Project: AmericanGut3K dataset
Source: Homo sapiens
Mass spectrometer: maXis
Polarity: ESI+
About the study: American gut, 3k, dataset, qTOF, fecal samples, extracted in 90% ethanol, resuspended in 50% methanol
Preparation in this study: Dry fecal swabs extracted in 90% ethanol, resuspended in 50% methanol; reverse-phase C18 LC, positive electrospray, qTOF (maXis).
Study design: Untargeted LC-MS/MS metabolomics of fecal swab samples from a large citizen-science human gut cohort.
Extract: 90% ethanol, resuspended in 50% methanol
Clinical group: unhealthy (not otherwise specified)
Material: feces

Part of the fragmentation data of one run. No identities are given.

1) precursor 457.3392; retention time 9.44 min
<pre>
<126.030, 2>
<135.077, 1>
<153.026, 1>
<165.090, 2>
<187.040, 3>
<219.122, 2>
<237.077, 1>
<293.242, 2>
<304.148, 2>
<322.348, 1>
<358.271, 1>
<361.136, 2>
<369.000, 1>
<379.221, 3>
<412.357, 2>
<418.382, 1>
<438.319, 1>
<452.190, 1>
<454.330, 3>
<455.341, 5>
<457.340, 100>
</pre>

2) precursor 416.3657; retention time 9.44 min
<pre>
<83.085, 5>
<109.106, 8>
<113.132, 4>
<117.075, 5>
<124.087, 5>
<133.066, 4>
<146.111, 4>
<148.046, 5>
<149.114, 5>
<150.065, 25>
<151.075, 98>
<152.082, 16>
<153.083, 6>
<162.065, 4>
<164.080, 9>
<175.113, 4>
<179.106, 5>
<190.099, 7>
<191.103, 45>
<205.125, 5>
<219.129, 7>
<220.161, 8>
<311.293, 8>
<370.819, 7>
<373.286, 5>
<399.369, 6>
<414.366, 5>
<416.362, 100>
</pre>

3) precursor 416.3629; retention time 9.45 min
<pre>
<150.066, 26>
<151.075, 100>
<152.079, 4>
<191.109, 15>
<205.122, 11>
<416.367, 87>
</pre>

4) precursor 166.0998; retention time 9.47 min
<pre>
<122.070, 4>
<124.085, 100>
<125.077, 8>
<148.085, 12>
<150.014, 4>
<150.067, 4>
<166.096, 98>
</pre>

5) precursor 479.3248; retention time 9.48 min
<pre>
<98.983, 90>
<116.996, 6>
<124.936, 5>
<267.171, 15>
<268.172, 4>
<311.137, 5>
<435.365, 17>
<436.358, 5>
<437.370, 4>
<479.326, 100>
</pre>

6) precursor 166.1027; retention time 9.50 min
<pre>
<83.059, 12>
<84.043, 7>
<124.086, 100>
<125.075, 12>
<148.086, 8>
</pre>

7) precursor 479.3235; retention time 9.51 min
<pre>
<98.983, 86>
<116.994, 7>
<124.937, 7>
<267.169, 13>
<311.136, 6>
<435.360, 13>
<436.378, 4>
<479.325, 100>
</pre>

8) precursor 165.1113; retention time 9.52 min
<pre>
<83.059, 14>
<96.071, 7>
<107.059, 17>
<123.065, 5>
<124.085, 100>
<124.112, 8>
<125.089, 11>
<148.084, 6>
<165.112, 41>
</pre>

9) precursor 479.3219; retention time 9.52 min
<pre>
<98.983, 74>
<267.172, 15>
<311.132, 4>
<435.364, 10>
<436.360, 4>
<477.425, 3>
<479.323, 100>
</pre>

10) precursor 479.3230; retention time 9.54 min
<pre>
<98.983, 57>
<116.996, 5>
<124.937, 4>
<142.943, 3>
<267.174, 10>
<311.135, 4>
<435.357, 7>
<436.350, 3>
<479.323, 100>
</pre>

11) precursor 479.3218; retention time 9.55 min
<pre>
<98.983, 52>
<116.994, 4>
<124.937, 3>
<267.171, 9>
<311.131, 4>
<435.362, 5>
<436.369, 2>
<479.325, 100>
</pre>

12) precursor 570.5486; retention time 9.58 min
<pre>
<79.051, 6>
<117.090, 6>
<125.133, 7>
<137.068, 7>
<148.047, 9>
<171.139, 7>
<177.120, 8>
<213.205, 10>
<226.767, 7>
<249.250, 6>
<266.280, 24>
<268.264, 17>
<296.301, 7>
<312.294, 6>
<377.204, 7>
<388.334, 8>
<401.008, 8>
<469.259, 7>
<476.389, 7>
<534.523, 8>
<552.534, 33>
<553.547, 21>
<554.523, 7>
<567.299, 12>
<567.451, 6>
<568.415, 10>
<568.569, 13>
<570.551, 100>
</pre>

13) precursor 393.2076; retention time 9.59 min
<pre>
<90.971, 7>
<111.113, 8>
<159.115, 5>
<190.017, 4>
<226.949, 7>
<310.117, 4>
<336.191, 5>
<347.311, 10>
<356.012, 9>
<359.374, 6>
<363.159, 5>
<377.108, 6>
<391.163, 6>
<391.202, 5>
<393.211, 100>
</pre>

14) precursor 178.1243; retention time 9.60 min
<pre>
<91.052, 7>
<108.071, 8>
<121.076, 13>
<137.065, 5>
<161.104, 5>
<178.123, 100>
</pre>

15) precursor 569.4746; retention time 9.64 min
<pre>
<119.085, 2>
<123.113, 2>
<124.094, 3>
<132.101, 2>
<175.131, 3>
<192.175, 2>
<232.891, 3>
<233.158, 2>
<264.276, 2>
<282.275, 4>
<284.280, 2>
<284.305, 3>
<285.299, 2>
<296.993, 2>
<302.303, 4>
<310.311, 3>
<373.227, 3>
<505.516, 2>
<546.563, 2>
<552.520, 6>
<553.548, 5>
<566.434, 3>
<566.901, 4>
<567.256, 2>
<567.424, 4>
<567.459, 6>
<567.934, 4>
<569.475, 100>
</pre>

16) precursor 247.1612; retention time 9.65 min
<pre>
<123.891, 8>
<124.087, 100>
<125.090, 14>
<147.054, 10>
<148.069, 9>
<148.088, 10>
<163.116, 9>
<165.114, 10>
<166.115, 12>
<204.148, 8>
<206.149, 22>
<247.164, 13>
</pre>

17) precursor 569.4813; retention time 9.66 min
<pre>
<95.085, 28>
<116.077, 17>
<117.092, 23>
<127.145, 17>
<134.071, 17>
<135.118, 24>
<162.888, 22>
<200.933, 20>
<225.176, 20>
<253.236, 17>
<254.282, 23>
<266.284, 35>
<282.295, 27>
<284.295, 48>
<326.315, 18>
<429.245, 21>
<457.325, 17>
<534.516, 42>
<535.524, 17>
<552.529, 100>
<553.552, 28>
<555.571, 19>
<566.368, 35>
<566.417, 29>
<566.456, 25>
<566.911, 17>
<567.104, 17>
<567.464, 58>
</pre>

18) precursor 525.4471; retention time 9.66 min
<pre>
<87.053, 9>
<102.062, 6>
<219.113, 6>
<239.257, 9>
<311.255, 8>
<414.273, 5>
<464.305, 5>
<466.429, 6>
<479.813, 4>
<483.367, 4>
<485.384, 7>
<507.506, 8>
<522.586, 5>
<523.553, 7>
<525.449, 100>
</pre>

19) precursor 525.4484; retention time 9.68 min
<pre>
<101.070, 4>
<186.189, 4>
<242.242, 5>
<254.286, 6>
<266.259, 4>
<266.283, 4>
<284.309, 9>
<422.174, 3>
<451.222, 4>
<463.394, 4>
<506.492, 3>
<508.518, 3>
<522.463, 3>
<522.606, 5>
<523.607, 7>
<525.447, 100>
</pre>

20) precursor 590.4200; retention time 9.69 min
<pre>
<94.014, 4>
<119.086, 6>
<151.086, 7>
<165.091, 100>
<166.095, 19>
<179.110, 4>
<191.182, 4>
<222.905, 7>
<348.258, 5>
<355.082, 13>
<367.341, 7>
<429.367, 13>
<430.351, 4>
<535.312, 4>
<587.570, 11>
<588.538, 8>
<590.412, 8>
</pre>

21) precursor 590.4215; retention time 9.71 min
<pre>
<80.950, 8>
<101.069, 6>
<133.081, 7>
<137.098, 12>
<165.089, 100>
<166.092, 37>
<179.105, 10>
<193.902, 7>
<209.223, 7>
<233.149, 6>
<283.265, 6>
<317.214, 7>
<318.247, 6>
<347.298, 8>
<387.311, 6>
<413.430, 14>
<429.382, 25>
<430.373, 5>
<475.235, 6>
<509.340, 6>
<519.421, 6>
<544.341, 5>
<548.310, 5>
<587.060, 5>
<587.406, 7>
<587.545, 27>
<588.879, 7>
<590.413, 10>
</pre>

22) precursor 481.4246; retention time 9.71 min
<pre>
<98.981, 11>
<116.991, 5>
<264.330, 5>
<270.076, 5>
<435.359, 5>
<479.323, 100>
<479.585, 5>
<481.425, 33>
</pre>

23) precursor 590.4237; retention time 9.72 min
<pre>
<109.101, 6>
<111.116, 4>
<124.088, 6>
<152.081, 4>
<162.056, 9>
<165.090, 100>
<166.090, 7>
<172.069, 4>
<179.108, 7>
<205.120, 10>
<220.867, 4>
<229.926, 5>
<239.029, 5>
<331.269, 5>
<352.249, 5>
<429.370, 17>
<587.436, 8>
<587.477, 8>
<587.548, 35>
<588.420, 7>
<588.538, 6>
<588.574, 4>
<588.913, 7>
</pre>

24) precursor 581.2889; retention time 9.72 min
<pre>
<98.981, 8>
<149.082, 4>
<149.106, 7>
<150.106, 5>
<161.128, 7>
<169.103, 8>
<204.082, 8>
<226.941, 4>
<245.139, 5>
<261.219, 5>
<280.282, 5>
<282.287, 7>
<313.192, 8>
<327.093, 4>
<404.327, 5>
<452.362, 100>
<453.286, 5>
<453.366, 20>
<461.249, 8>
<477.315, 7>
<479.301, 8>
<507.253, 7>
<518.424, 6>
<536.990, 5>
<578.440, 10>
<579.250, 23>
<579.338, 5>
<581.286, 34>
</pre>

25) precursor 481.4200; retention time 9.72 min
<pre>
<124.938, 15>
<311.139, 6>
<436.364, 5>
<479.323, 100>
<481.418, 16>
</pre>

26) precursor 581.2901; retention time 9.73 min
<pre>
<98.980, 5>
<144.070, 7>
<150.107, 10>
<165.092, 6>
<253.256, 7>
<255.125, 5>
<262.249, 8>
<267.173, 5>
<282.277, 7>
<371.238, 8>
<380.219, 11>
<392.446, 5>
<435.717, 9>
<452.274, 5>
<452.364, 100>
<453.319, 5>
<453.364, 31>
<454.368, 7>
<457.332, 8>
<463.193, 4>
<479.316, 7>
<545.725, 11>
<550.448, 5>
<578.437, 10>
<579.238, 15>
<579.318, 5>
<579.399, 6>
<579.444, 9>
</pre>

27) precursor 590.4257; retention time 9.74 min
<pre>
<165.089, 100>
<166.094, 8>
<167.095, 7>
<208.134, 5>
<377.999, 4>
<429.371, 11>
<587.410, 11>
<587.546, 17>
<588.397, 5>
<588.566, 6>
</pre>

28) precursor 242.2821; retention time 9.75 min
<pre>
<147.091, 4>
<155.105, 4>
<201.132, 3>
<242.283, 100>
</pre>

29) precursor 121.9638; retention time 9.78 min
<pre>
<105.070, 9>
<121.964, 100>
</pre>

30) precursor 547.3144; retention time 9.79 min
<pre>
<111.055, 7>
<190.911, 5>
<474.428, 4>
<479.322, 100>
<480.335, 15>
<544.497, 6>
<545.318, 6>
<545.369, 18>
<545.450, 7>
<547.311, 13>
</pre>

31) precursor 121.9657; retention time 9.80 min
<pre>
<121.061, 29>
<121.965, 100>
<122.054, 32>
<122.070, 63>
<122.096, 73>
</pre>

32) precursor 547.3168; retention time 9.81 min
<pre>
<111.064, 5>
<124.935, 4>
<182.900, 6>
<218.917, 4>
<271.244, 7>
<309.967, 5>
<314.288, 4>
<336.986, 5>
<375.972, 4>
<377.014, 5>
<429.368, 5>
<447.391, 4>
<478.977, 5>
<479.223, 4>
<479.321, 100>
<480.195, 4>
<480.326, 26>
<480.892, 4>
<481.313, 5>
<496.857, 5>
<532.515, 4>
<544.394, 6>
<544.476, 5>
<545.325, 6>
<545.370, 23>
<545.435, 11>
<547.315, 15>
</pre>

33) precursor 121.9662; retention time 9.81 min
<pre>
<121.943, 21>
<121.967, 85>
<122.069, 62>
<122.096, 100>
</pre>

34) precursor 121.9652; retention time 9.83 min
<pre>
<121.073, 29>
<121.966, 85>
<122.069, 100>
<122.096, 50>
</pre>

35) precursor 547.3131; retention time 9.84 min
<pre>
<111.087, 4>
<115.089, 7>
<137.134, 4>
<208.946, 4>
<233.020, 5>
<251.182, 5>
<265.144, 5>
<278.050, 6>
<306.130, 4>
<306.338, 6>
<306.801, 8>
<380.288, 4>
<407.123, 5>
<478.287, 5>
<479.270, 5>
<479.326, 100>
<480.329, 36>
<481.336, 6>
<501.292, 5>
<544.442, 7>
<545.362, 12>
<545.420, 12>
<547.310, 22>
</pre>

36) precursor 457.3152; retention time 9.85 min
<pre>
<168.039, 41>
<289.158, 100>
<319.064, 73>
<327.067, 38>
<340.782, 32>
<355.019, 40>
<411.271, 57>
<421.142, 29>
<454.379, 73>
<455.354, 91>
<455.400, 52>
</pre>

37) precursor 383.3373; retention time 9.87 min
<pre>
<90.975, 6>
<146.082, 7>
<173.106, 4>
<186.122, 9>
<187.123, 15>
<216.921, 6>
<272.298, 9>
<295.074, 4>
<339.147, 7>
<351.182, 5>
<368.271, 5>
<381.202, 6>
<383.341, 100>
</pre>

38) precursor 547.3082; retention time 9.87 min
<pre>
<115.083, 4>
<124.934, 4>
<151.012, 5>
<190.901, 5>
<234.034, 4>
<311.136, 5>
<318.312, 5>
<330.210, 4>
<464.966, 4>
<479.326, 100>
<479.437, 7>
<480.328, 33>
<517.826, 5>
<520.351, 4>
<544.383, 6>
<544.896, 4>
<545.356, 8>
</pre>

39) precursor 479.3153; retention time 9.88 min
<pre>
<95.086, 12>
<98.982, 87>
<101.072, 14>
<116.994, 12>
<124.937, 20>
<172.980, 8>
<184.885, 9>
<243.289, 9>
<267.179, 14>
<268.996, 7>
<270.175, 11>
<311.135, 100>
<312.146, 18>
<335.181, 8>
<339.413, 11>
<359.976, 7>
<365.160, 10>
<393.205, 7>
<408.896, 14>
<432.390, 14>
<435.370, 22>
<459.813, 8>
<471.657, 9>
<476.499, 7>
<477.143, 9>
<477.226, 8>
<477.312, 20>
<477.789, 8>
</pre>

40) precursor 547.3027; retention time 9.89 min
<pre>
<82.944, 5>
<161.135, 5>
<177.165, 4>
<184.886, 5>
<311.135, 19>
<335.369, 5>
<349.291, 4>
<411.766, 5>
<415.212, 4>
<420.160, 5>
<475.786, 6>
<479.326, 100>
<480.319, 29>
<481.332, 12>
<520.347, 4>
<520.385, 5>
<529.634, 5>
<544.374, 6>
<544.970, 6>
<545.288, 5>
<545.368, 25>
<545.405, 10>
<547.306, 28>
</pre>

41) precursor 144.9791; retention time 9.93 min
<pre>
<121.964, 100>
<131.962, 29>
<144.980, 18>
</pre>

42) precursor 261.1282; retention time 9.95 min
<pre>
<160.079, 9>
<160.097, 8>
<218.110, 13>
<244.023, 5>
<261.130, 100>
</pre>

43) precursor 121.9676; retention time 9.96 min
<pre>
<83.060, 17>
<121.966, 100>
</pre>

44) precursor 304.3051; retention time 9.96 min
<pre>
<91.054, 100>
<168.037, 37>
<169.033, 29>
<170.025, 36>
<190.016, 66>
<212.238, 91>
<213.231, 26>
<220.111, 26>
<233.019, 27>
<258.006, 43>
<261.099, 29>
<302.285, 23>
<302.307, 30>
</pre>

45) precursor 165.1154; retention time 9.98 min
<pre>
<83.059, 15>
<84.045, 9>
<123.078, 8>
<124.087, 100>
<125.079, 25>
<147.090, 6>
<148.082, 10>
<149.079, 14>
</pre>

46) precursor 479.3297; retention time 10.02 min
<pre>
<80.972, 2>
<90.976, 2>
<98.985, 4>
<104.009, 1>
<121.099, 2>
<124.934, 8>
<142.942, 1>
<175.949, 1>
<233.039, 2>
<242.285, 1>
<267.162, 1>
<268.179, 2>
<294.920, 2>
<311.058, 2>
<311.140, 4>
<312.124, 1>
<418.513, 1>
<418.705, 2>
<419.714, 1>
<430.912, 1>
<431.348, 1>
<435.353, 2>
<435.961, 1>
<436.040, 1>
<436.361, 2>
<477.247, 2>
<477.300, 2>
<479.324, 100>
</pre>

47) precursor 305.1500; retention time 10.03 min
<pre>
<91.055, 10>
<147.017, 8>
<152.004, 5>
<168.037, 13>
<169.029, 3>
<170.032, 5>
<190.019, 6>
<190.982, 3>
<212.234, 5>
<246.098, 4>
<287.234, 3>
<303.143, 7>
<303.303, 5>
<305.154, 100>
</pre>

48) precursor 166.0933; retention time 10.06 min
<pre>
<124.086, 93>
<125.068, 8>
<148.082, 4>
<166.096, 100>
</pre>

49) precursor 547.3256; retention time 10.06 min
<pre>
<102.071, 5>
<137.067, 5>
<137.135, 4>
<168.041, 4>
<288.262, 4>
<298.351, 4>
<352.895, 5>
<479.324, 100>
<480.325, 34>
<481.214, 5>
<482.352, 4>
<506.898, 4>
<507.357, 5>
<545.381, 12>
<545.421, 5>
</pre>

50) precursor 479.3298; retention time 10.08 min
<pre>
<98.986, 8>
<106.947, 2>
<116.989, 2>
<123.058, 2>
<124.936, 5>
<223.069, 1>
<252.969, 2>
<267.125, 2>
<311.134, 16>
<325.080, 1>
<342.905, 1>
<366.005, 2>
<435.349, 1>
<436.976, 1>
<465.377, 1>
<477.151, 2>
<477.258, 2>
<477.408, 1>
<479.324, 100>
</pre>

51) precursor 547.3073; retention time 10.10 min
<pre>
<101.072, 4>
<148.009, 5>
<203.066, 5>
<268.261, 4>
<309.186, 4>
<311.135, 9>
<409.906, 4>
<438.306, 4>
<479.321, 100>
<480.326, 36>
<544.377, 4>
<545.066, 7>
<545.195, 4>
<545.347, 7>
<545.506, 10>
<547.314, 26>
</pre>
